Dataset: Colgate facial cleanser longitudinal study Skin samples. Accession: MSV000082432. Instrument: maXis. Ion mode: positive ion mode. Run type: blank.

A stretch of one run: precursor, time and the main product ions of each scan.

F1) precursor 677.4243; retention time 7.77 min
141.0860	118
233.1195	145
240.1511	121
264.1504	134
277.1796	142
281.1696	110
295.2437	116
359.1753	124
383.2389	116
402.2154	109
406.3416	107
503.3288	130
647.4385	122
659.4421	146
674.4613	128
675.3905	124
675.4417	217
677.4279	999

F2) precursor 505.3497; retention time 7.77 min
123.1169	217
151.1186	184
159.1208	256
181.0330	223
205.1203	261
211.1328	147
223.1675	159
235.1252	170
241.1409	184
260.2008	161
313.2782	206
353.2809	214
374.0297	153
453.3065	153
487.3305	156
503.3249	159
503.3691	417
505.3499	999

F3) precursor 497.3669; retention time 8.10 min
95.0471	70
95.0823	57
107.0874	188
109.0703	69
183.1371	76
193.1245	110
233.0315	57
251.1143	62
299.1230	53
311.3065	74
312.2939	54
340.2666	60
381.2739	139
382.2807	105
439.3305	59
440.3228	80
495.3578	186
497.3642	999

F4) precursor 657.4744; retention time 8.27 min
171.1054	413
189.1182	601
219.1000	459
227.1246	770
277.1035	413
339.3066	438
356.2163	459
387.2384	999
421.3448	377
467.3755	693
468.3541	382
496.3665	525
499.3828	474
515.3575	398
637.4570	836
654.4618	418
655.4540	770
657.4813	816

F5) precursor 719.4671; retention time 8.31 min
132.0325	74
152.1115	82
193.1176	80
211.0918	75
223.0984	83
225.2010	78
229.1289	82
266.1341	78
320.1838	86
411.3543	102
435.2331	150
457.3798	75
491.2666	83
505.3346	82
531.3606	79
717.4381	78
717.4878	289
719.4757	999

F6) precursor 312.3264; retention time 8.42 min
97.0656	154
125.0947	150
137.0976	71
179.0621	63
181.0801	94
185.9973	98
195.1399	213
211.1618	142
221.1216	96
223.1734	102
237.1104	75
239.1239	133
251.1598	61
270.2887	65
276.1719	121
293.1666	158
293.2845	71
312.3303	999

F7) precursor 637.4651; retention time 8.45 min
87.0425	173
95.0507	299
159.1133	225
183.0978	140
203.0034	146
229.1599	241
264.1344	166
279.1932	140
295.1956	307
365.1969	152
385.2210	195
405.2963	207
451.3620	152
619.4673	180
634.4337	150
635.4404	447
635.4690	457
637.4628	999

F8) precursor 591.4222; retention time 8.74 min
99.0450	75
107.0825	96
117.0883	104
128.0726	66
131.0742	75
138.1355	80
182.0898	75
211.1235	71
239.1763	79
251.1214	87
276.0402	74
291.1610	120
308.1875	69
332.1724	89
532.4025	73
573.4517	71
589.4067	225
591.4213	999

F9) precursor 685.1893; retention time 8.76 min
182.1159	298
223.0572	295
225.0403	379
227.1239	400
243.1188	284
299.0917	298
343.0159	444
355.0721	806
359.0295	440
361.0254	335
372.1007	708
385.2498	318
411.3601	511
429.0914	556
430.0832	433
431.0949	423
682.5143	295
683.4990	999

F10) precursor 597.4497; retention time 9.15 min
87.0447	86
119.0345	46
167.1459	58
185.1219	63
227.0611	50
233.1521	56
253.1437	69
255.2011	50
295.1891	46
296.0897	50
297.1751	60
307.1559	46
341.2320	69
387.0862	52
411.3615	999
412.3580	274
595.3678	49
595.4665	46

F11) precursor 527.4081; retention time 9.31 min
83.0869	115
113.0574	122
135.1132	102
197.1254	158
212.1325	102
238.1936	94
243.1348	361
244.1362	106
267.1161	89
272.1554	90
273.1863	85
283.2549	85
334.3607	122
351.2472	104
467.0998	92
524.4688	87
525.2812	85
527.4069	999

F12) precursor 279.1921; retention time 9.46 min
79.0533	382
149.0205	516
159.0760	261
164.0786	402
173.1354	268
176.1556	516
187.1496	221
193.1629	349
205.0917	255
212.1866	121
213.1585	342
219.1746	556
226.1936	121
233.1321	288
243.1764	308
263.2411	215
277.1199	443
279.1913	999

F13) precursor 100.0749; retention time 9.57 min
99.0542	45
100.0769	999
100.1115	349
100.5028	56

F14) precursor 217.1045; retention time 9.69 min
97.0711	104
110.1006	34
118.0096	27
135.0625	58
180.1189	27
197.0072	116
217.1038	999

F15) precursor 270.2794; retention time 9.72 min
132.8622	68
147.1131	196
163.1522	200
189.1320	121
213.1202	371
235.1320	175
260.1776	64
270.2759	999

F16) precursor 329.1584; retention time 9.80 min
125.0621	280
169.0853	195
169.1170	173
185.1132	189
187.1486	161
197.1338	142
217.8938	129
239.1088	246
253.1465	154
256.1263	161
271.1738	183
293.2029	132
307.2067	243
310.2349	176
311.2234	142
313.1198	158
327.1773	142
329.1580	999

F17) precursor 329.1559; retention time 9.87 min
163.8641	35
164.0761	152
169.0862	90
175.1162	95
183.0564	99
183.1039	110
197.0487	77
232.8871	123
242.1392	90
245.0789	81
251.1290	110
255.1305	126
282.2843	81
283.1498	130
307.2091	189
311.1327	106
327.1355	106
329.1562	999
